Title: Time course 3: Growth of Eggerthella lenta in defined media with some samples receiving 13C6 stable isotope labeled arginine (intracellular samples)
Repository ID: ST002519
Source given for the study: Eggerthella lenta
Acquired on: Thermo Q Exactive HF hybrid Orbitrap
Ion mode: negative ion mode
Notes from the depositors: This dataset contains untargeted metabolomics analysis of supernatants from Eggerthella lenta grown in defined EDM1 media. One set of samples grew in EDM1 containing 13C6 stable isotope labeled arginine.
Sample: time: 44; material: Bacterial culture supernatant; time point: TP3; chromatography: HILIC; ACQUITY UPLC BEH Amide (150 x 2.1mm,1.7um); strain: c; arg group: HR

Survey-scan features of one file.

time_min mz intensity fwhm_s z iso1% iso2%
1.03 207.919 6.6e5 2 - - -
1.03 130.087 6.5e5 3 1 7 -
1.03 226.909 4.5e5 1 - - -
1.03 116.072 2.9e5 2 - - -
1.03 163.929 2.5e5 1 - - -
1.03 290.854 2.2e5 1 - - -
1.04 190.929 6.9e6 4 1 3 -
1.04 231.932 4.8e6 4 - - -
1.04 146.939 4.7e6 4 1 2 3
1.04 91.004 2.7e6 2 - - -
1.04 241.899 2.5e6 4 - - -
1.04 187.942 8.9e5 5 - - -
1.04 102.949 8.1e5 4 - - -
1.04 248.922 6.1e5 4 - - -
1.04 224.909 5.6e5 2 - - -
1.04 336.859 5.5e5 2 1 8 42
1.04 232.931 4.6e5 5 1 23 -
1.04 188.933 4.3e5 4 - - -
1.04 362.876 3.9e5 4 1 25 -
1.04 144.943 3.1e5 4 - - -
1.04 299.259 3.1e5 2 1 23 -
1.04 229.937 2.5e5 5 - - -
1.04 195.906 2.5e5 4 - - -
1.04 228.970 2.4e5 4 - - -
1.04 239.093 2.1e5 2 - - -
1.04 164.072 2.1e5 4 - - -
1.05 212.075 5.5e6 20 1 11 4
1.05 293.179 3.9e6 5 1 13 4
1.05 138.020 9.9e5 2 - - -
1.05 271.228 2.2e5 3 1 15 -
1.06 116.035 3.6e5 3 - - -
1.06 253.145 3.0e5 2 - - -
1.07 162.982 7.1e5 6 1 3 -
1.07 144.046 6.2e5 3 1 9 -
1.07 118.993 4.3e5 6 - - -
1.07 216.877 3.6e5 4 - - -
1.07 68.996 2.6e5 5 - - -
1.08 214.880 1.2e6 5 - - -
1.08 121.030 1.1e6 3 - - -
1.08 309.171 7.2e5 3 1 18 -
1.08 187.861 4.4e5 4 - - -
1.08 356.172 3.9e5 3 - - -
1.08 189.858 2.8e5 4 - - -
1.08 329.086 2.7e5 3 - - -
1.08 372.167 2.5e5 3 1 19 -
1.11 155.874 6.2e5 7 - - -
1.11 339.265 4.2e5 2 - - -
1.11 157.872 3.7e5 2 - - -
1.12 265.148 2.2e7 3 1 13 4
1.12 68.996 1.6e7 2 1 1 -
1.12 339.200 3.1e6 3 1 19 3
1.12 325.184 2.8e6 3 1 18 4
1.12 242.176 2.4e6 3 - - -
1.12 311.169 1.9e6 2 1 19 7
1.12 235.926 1.4e6 3 1 3 -
1.12 100.934 1.0e6 3 - - -
1.12 117.019 9.1e5 4 - - -
1.12 297.153 5.2e5 2 1 23 -
1.12 254.891 5.0e5 2 - - -
1.12 186.904 3.5e5 3 - - -
1.12 233.890 2.8e5 2 - - -
1.12 66.287 2.3e5 3 - - -
1.13 112.986 1.1e8 3 1 2 -
1.13 226.979 3.7e6 5 1 5 1
1.13 91.004 2.9e6 8 1 3 -
1.13 299.919 1.0e6 6 1 14 -
1.13 128.035 9.8e5 7 1 7 -
1.13 309.901 8.7e5 2 1 7 -
1.13 116.035 7.7e5 7 - - -
1.13 396.891 6.4e5 2 - - -
1.13 241.914 4.5e5 2 - - -
1.13 158.082 3.5e5 7 1 11 -
1.13 212.911 3.5e5 2 - - -
1.13 367.907 3.1e5 4 - - -
1.13 401.886 2.7e5 2 - - -
1.13 144.067 2.5e5 7 - - -
1.13 398.886 2.4e5 2 - - -
1.13 228.161 2.4e5 3 - - -
1.13 339.881 2.3e5 2 - - -
1.14 248.960 3.2e5 5 - - -
1.14 130.944 2.1e5 5 - - -
1.17 394.891 7.8e5 4 - - -
1.17 113.007 7.7e5 3 - - -
1.17 343.894 7.3e5 4 1 6 28
1.17 316.875 2.6e5 4 - - -
1.18 61.988 2.6e6 4 - - -
1.18 292.896 1.3e6 5 1 3 29
1.18 265.877 7.4e5 5 1 3 29
1.18 132.868 2.7e5 3 - - -
1.19 245.895 3.2e5 9 - - -
1.21 61.988 3.7e6 4 - - -
1.23 68.996 1.6e6 5 - - -
1.24 241.899 3.3e6 5 1 2 21
1.24 214.880 2.6e6 6 1 2 31
1.24 116.929 1.3e6 8 - - -
1.24 187.861 7.8e5 7 1 2 65
1.24 207.919 5.1e5 6 - - -
1.24 132.868 4.2e5 5 - - -
1.24 195.906 3.0e5 5 - - -
1.24 224.909 2.9e5 5 - - -
1.24 336.859 2.5e5 6 - - -
1.24 240.911 2.5e5 5 - - -
1.24 168.887 2.5e5 6 - - -
1.24 248.922 2.3e5 5 1 11 -
1.24 146.966 2.1e5 5 - - -
1.25 130.087 3.9e5 12 1 7 -
1.26 129.056 8.5e5 3 1 7 -
1.26 171.066 2.1e5 5 - - -
1.28 61.988 9.1e5 3 - - -
1.28 113.007 8.0e5 3 - - -
1.28 243.160 6.6e5 3 - - -
1.29 68.996 5.5e6 3 - - -
1.29 299.919 9.3e5 11 1 12 -
1.29 210.884 3.0e5 9 - - -
1.30 115.921 3.9e5 11 - - -
1.30 229.145 2.6e5 2 - - -
1.31 112.986 9.8e7 6 1 1 1
1.31 68.996 1.4e7 5 1 1 -
1.31 91.004 2.8e6 7 - - -
1.32 343.894 8.3e5 6 1 4 22
1.32 100.934 4.8e5 5 - - -
1.32 367.907 2.5e5 6 1 19 -
1.32 212.882 2.3e5 8 - - -
1.34 112.986 1.2e8 3 1 2 -
1.34 68.996 1.7e7 3 1 1 -
1.34 226.979 6.9e6 3 1 4 1
1.34 242.176 5.2e6 3 1 14 -
1.34 394.891 3.3e6 3 1 8 14
1.34 248.960 2.1e6 3 1 3 -
1.34 316.875 5.0e5 4 - - -
1.34 309.901 3.9e5 3 1 12 -
1.34 393.894 3.1e5 3 - - -
1.34 258.916 2.8e5 7 - - -
1.34 215.129 2.8e5 3 - - -
1.34 530.866 2.5e5 3 - - -
1.34 212.911 2.4e5 4 - - -
1.34 326.903 2.3e5 6 - - -
1.34 288.900 2.1e5 5 - - -
1.34 392.895 2.1e5 3 - - -
1.37 228.161 7.0e5 2 1 10 -
1.40 91.004 2.7e6 9 - - -
1.40 117.019 5.4e5 12 - - -
1.40 116.035 5.0e5 11 - - -
1.42 214.145 6.3e5 3 1 9 -
1.44 187.098 9.7e5 3 1 9 -
1.45 61.988 1.5e6 5 - - -
1.49 115.921 4.4e5 9 - - -
1.49 134.865 3.8e5 38 - - -
1.49 200.129 2.5e5 3 - - -
1.50 91.004 2.8e6 9 - - -
1.50 61.988 1.6e6 4 - - -
1.50 117.019 5.8e5 29 - - -
1.51 138.056 3.5e5 4 - - -
1.55 117.056 6.1e5 3 1 5 -
1.55 115.921 4.1e5 4 - - -
1.56 173.082 5.8e5 4 1 8 -
1.58 132.868 5.3e5 37 - - -
1.60 102.949 3.6e5 12 - - -
1.61 186.114 2.4e6 4 1 10 -
1.61 82.954 1.7e6 3 - - -
1.61 84.951 6.2e5 3 - - -
1.61 116.036 3.2e5 5 - - -
1.62 68.996 3.1e5 14 - - -
1.63 91.004 2.5e6 2 - - -
1.68 91.004 2.7e6 6 - - -
1.69 131.071 4.6e5 6 1 9 -
1.69 115.004 2.2e5 4 - - -
1.72 165.019 2.6e6 4 1 8 1
1.72 121.030 5.6e5 4 1 7 -
1.72 159.066 3.1e5 4 1 6 -
1.73 61.988 1.8e6 4 - - -
1.75 93.046 3.5e5 2 1 6 -
1.75 172.098 3.0e5 4 - - -
1.76 137.036 5.4e6 4 1 6 -
1.76 91.004 2.8e6 4 - - -
1.78 93.046 4.5e5 4 1 5 -
1.81 61.988 1.9e6 7 - - -
1.81 187.861 9.9e5 37 - - -
1.81 189.858 6.3e5 37 - - -
1.81 116.035 4.7e5 4 - - -
1.81 102.949 3.4e5 28 - - -
1.81 100.934 2.3e5 12 - - -
1.89 115.921 3.8e5 22 - - -
1.90 91.004 2.7e6 7 - - -
1.90 116.035 4.4e5 4 - - -
1.90 105.989 2.5e5 38 - - -
1.92 61.988 1.5e6 3 - - -
1.94 244.138 6.2e5 10 1 13 5
1.99 110.976 4.8e5 6 - - -
1.99 115.921 3.8e5 13 - - -
2.00 100.934 2.3e5 6 - - -
2.02 61.988 7.4e6 3 - - -
2.04 145.051 4.0e5 4 1 6 -
2.07 244.897 2.6e5 8 - - -
2.08 241.899 2.3e7 8 - - -
2.08 243.899 6.8e6 8 1 1 38
2.08 195.906 2.2e6 8 1 2 2
2.08 239.904 1.5e6 8 - - -
2.08 240.902 8.3e5 8 - - -
2.08 168.887 4.7e5 13 - - -
2.08 242.899 4.3e5 8 - - -
2.08 247.892 3.8e5 8 1 14 26
2.08 103.920 3.2e5 8 - - -
2.08 60.475 2.2e5 8 - - -
2.09 146.966 6.7e5 16 - - -
2.09 213.917 2.3e5 8 - - -
2.11 61.988 9.4e6 6 - - -
2.11 248.922 5.7e5 13 - - -
2.11 207.919 5.7e5 11 - - -
2.11 224.909 5.2e5 12 - - -
2.11 100.934 3.4e5 7 - - -
2.11 212.885 2.9e5 14 - - -
2.12 214.880 4.5e6 14 1 2 31
2.13 61.988 9.4e6 7 - - -
2.14 91.004 2.9e6 15 - - -
2.21 187.861 1.0e6 119 - - -
2.22 189.858 6.4e5 118 - - -
2.22 116.035 4.4e5 19 - - -
2.22 171.012 3.4e5 9 1 7 4
2.22 100.934 2.3e5 11 - - -
2.30 115.921 4.5e5 12 - - -
2.33 61.988 2.9e6 8 - - -
2.35 111.020 1.1e7 7 1 4 -
2.35 117.019 3.4e5 6 - - -
2.40 102.949 2.7e5 4 - - -
2.43 61.988 1.9e6 5 - - -
2.43 132.868 3.8e5 20 - - -
2.45 134.865 2.7e5 107 - - -
2.46 91.004 2.5e6 7 - - -
2.46 61.988 1.8e6 6 - - -
2.46 115.921 4.5e5 16 - - -
2.46 116.035 4.3e5 22 - - -
2.53 61.988 1.7e6 4 - - -
2.57 116.035 3.5e5 8 - - -
2.63 100.934 2.1e5 4 - - -
2.65 135.011 2.2e5 8 - - -
2.67 91.004 2.5e6 8 - - -
2.67 132.868 3.4e5 28 - - -
2.67 131.035 2.9e5 9 1 5 -
2.69 61.988 2.6e6 5 - - -
2.69 105.989 2.9e5 42 - - -
2.69 100.934 2.4e5 19 - - -
2.69 155.002 2.1e5 7 - - -
2.70 68.996 2.8e5 63 - - -
2.71 115.921 4.7e5 13 - - -
2.79 91.004 2.6e6 3 - - -
2.79 61.988 2.4e6 12 - - -
2.79 105.017 4.4e5 17 - - -
2.79 135.011 4.1e5 6 - - -
2.79 133.012 2.6e5 17 - - -
2.79 104.021 2.1e5 8 - - -
2.81 115.921 4.6e5 3 - - -
2.81 205.014 4.5e5 15 1 3 3
2.82 204.018 3.2e5 16 - - -
2.86 89.005 3.3e5 12 - - -
2.88 135.011 3.8e5 17 1 2 -
2.89 61.988 1.9e6 6 - - -
2.89 115.921 4.4e5 7 - - -
2.91 89.005 3.4e5 16 - - -
2.95 61.988 1.7e6 3 - - -
2.97 61.988 1.8e6 5 - - -
2.98 91.004 2.7e6 8 - - -
2.98 61.988 1.9e6 3 - - -
2.98 115.921 4.6e5 7 - - -
2.99 100.934 2.3e5 11 - - -
3.03 112.986 1.8e6 7 - - -
3.06 91.004 2.6e6 4 - - -
3.07 61.988 1.8e6 4 - - -
3.08 115.921 4.6e5 7 - - -
3.12 132.868 2.5e5 11 - - -
3.14 91.004 2.5e6 5 - - -
3.14 61.988 1.7e6 2 - - -
3.19 61.988 1.9e6 15 - - -
3.25 91.004 2.6e6 9 - - -
3.25 68.996 2.2e5 9 - - -
3.28 115.921 4.8e5 9 - - -
3.34 61.988 1.9e6 5 - - -
3.35 181.072 5.3e5 6 1 6 -
3.35 132.868 2.7e5 20 - - -
3.35 68.996 2.2e5 14 - - -
3.36 91.004 2.7e6 8 - - -
3.36 61.988 1.8e6 5 - - -
3.36 115.921 5.0e5 5 - - -
3.36 100.934 2.5e5 15 - - -
3.44 137.036 6.6e5 6 1 7 -
3.48 91.004 2.8e6 4 - - -
3.58 116.035 4.1e5 9 - - -
3.59 100.934 2.6e5 9 - - -
3.64 61.988 1.4e6 4 - - -
3.67 91.004 2.6e6 11 - - -
3.67 115.921 5.6e5 21 - - -
3.67 89.025 4.8e5 5 - - -
3.67 68.996 2.1e5 4 - - -
3.72 91.004 2.7e6 5 - - -
3.72 116.035 3.5e5 5 - - -
3.72 100.934 2.7e5 5 - - -
3.72 132.868 2.5e5 19 - - -
3.72 68.996 2.2e5 15 - - -
3.78 117.019 3.9e6 9 1 4 -
3.83 115.921 5.1e5 7 - - -
3.83 100.934 2.7e5 4 - - -
3.87 61.988 1.5e6 2 - - -
3.88 89.025 1.7e6 13 - - -
3.88 116.035 3.6e5 11 - - -
3.88 100.934 2.8e5 5 - - -
3.88 257.819 2.7e5 52 - - -
3.88 132.868 2.4e5 10 - - -
3.89 91.004 2.5e6 6 - - -
3.96 61.988 1.5e6 8 - - -
4.02 112.986 2.8e6 99 1 2 -
4.02 89.024 1.9e6 20 - - -
4.02 115.921 5.8e5 13 - - -
4.02 116.035 4.1e5 17 - - -
4.02 100.934 3.2e5 13 - - -
4.02 255.822 2.5e5 52 - - -
4.02 171.947 2.4e5 20 - - -
4.02 132.868 2.3e5 6 - - -
4.03 61.988 1.5e6 6 - - -
4.03 68.996 3.5e5 13 - - -
4.03 140.986 2.3e5 10 - - -
4.09 78.919 3.2e5 2 - - -
4.11 91.004 2.7e6 15 - - -
4.11 115.921 4.6e5 7 - - -
4.12 301.769 2.7e5 13 1 6 -
4.14 78.919 1.6e6 4 - - -
4.17 80.917 2.1e6 5 - - -
4.17 117.020 4.9e5 6 - - -
4.17 285.708 2.9e5 11 - - -
4.17 287.705 2.6e5 11 - - -
4.20 345.719 6.2e5 10 1 6 62
4.20 343.722 2.5e5 10 1 8 -
4.20 115.921 2.5e5 5 - - -
4.20 393.665 2.4e5 7 1 7 -
4.21 91.004 2.9e6 8 - - -
4.21 294.689 1.7e6 7 1 3 96
4.21 375.605 1.4e6 7 1 2 65
4.21 373.607 1.0e6 7 - - -
4.21 331.655 9.0e5 8 1 2 49
4.21 329.658 7.8e5 8 1 2 -
4.21 389.669 7.1e5 8 1 8 97
4.21 387.671 2.6e5 7 1 8 -
4.21 327.660 2.5e5 9 - - -
4.22 80.917 2.9e6 9 - - -
4.22 78.919 2.5e6 5 - - -
4.22 292.691 6.0e5 7 1 4 -
4.22 298.685 5.7e5 7 - - -
4.22 371.609 3.0e5 7 - - -
4.22 379.601 2.3e5 7 - - -
4.25 277.758 1.7e6 10 1 3 49
4.25 275.760 8.9e5 10 1 5 -
4.25 250.739 7.9e5 11 1 3 68
4.25 248.741 3.7e5 11 - - -
4.27 222.765 4.8e5 14 - - -
4.27 224.763 3.7e5 14 - - -
4.28 233.808 1.1e6 8 1 2 24
4.28 231.811 8.4e5 8 1 3 -
4.28 258.830 5.6e5 8 1 5 99
4.28 329.191 5.1e5 25 - - -
4.28 206.789 2.9e5 8 - - -
4.33 115.921 2.1e5 3 - - -
4.36 91.004 2.7e6 4 - - -
4.36 178.815 2.6e5 10 - - -
4.38 61.988 1.9e6 4 - - -
4.38 105.989 3.3e5 112 - - -
4.38 68.996 2.5e5 13 - - -
4.40 61.988 1.8e6 7 - - -
4.42 116.036 2.7e5 6 - - -
4.48 61.988 1.8e6 4 - - -
4.49 102.949 2.5e5 27 - - -
4.53 61.988 1.8e6 4 - - -
4.53 243.899 4.3e5 48 - - -
4.53 168.887 2.3e5 62 - - -
4.58 61.988 2.0e6 8 - - -
4.58 68.996 2.1e5 33 - - -
4.63 214.880 2.2e6 69 1 3 30
4.63 61.988 2.1e6 9 - - -
4.63 241.899 1.3e6 45 1 2 -
4.73 91.004 2.9e6 17 - - -
4.74 132.868 5.3e5 19 - - -
4.74 224.909 2.7e5 66 - - -
4.75 91.004 2.7e6 2 - - -
4.76 61.988 1.9e6 3 - - -
4.78 116.036 3.9e5 6 - - -
4.79 61.988 1.6e6 4 - - -
4.85 91.004 2.6e6 4 - - -
4.85 61.988 1.8e6 5 - - -
4.88 105.989 2.9e5 66 - - -
4.89 61.988 1.9e6 10 - - -
4.89 132.868 5.8e5 10 - - -
4.94 207.919 2.2e5 97 - - -
4.98 102.949 2.7e5 35 - - -
5.08 132.868 6.3e5 11 - - -
5.13 191.855 2.2e5 107 - - -
5.16 61.988 1.3e6 4 - - -
5.18 91.004 3.0e6 7 - - -
5.20 61.988 1.8e6 7 - - -
5.24 61.988 1.8e6 5 - - -
5.25 132.868 6.6e5 13 - - -
5.25 102.949 2.1e5 43 - - -
5.26 197.890 2.5e5 104 - - -
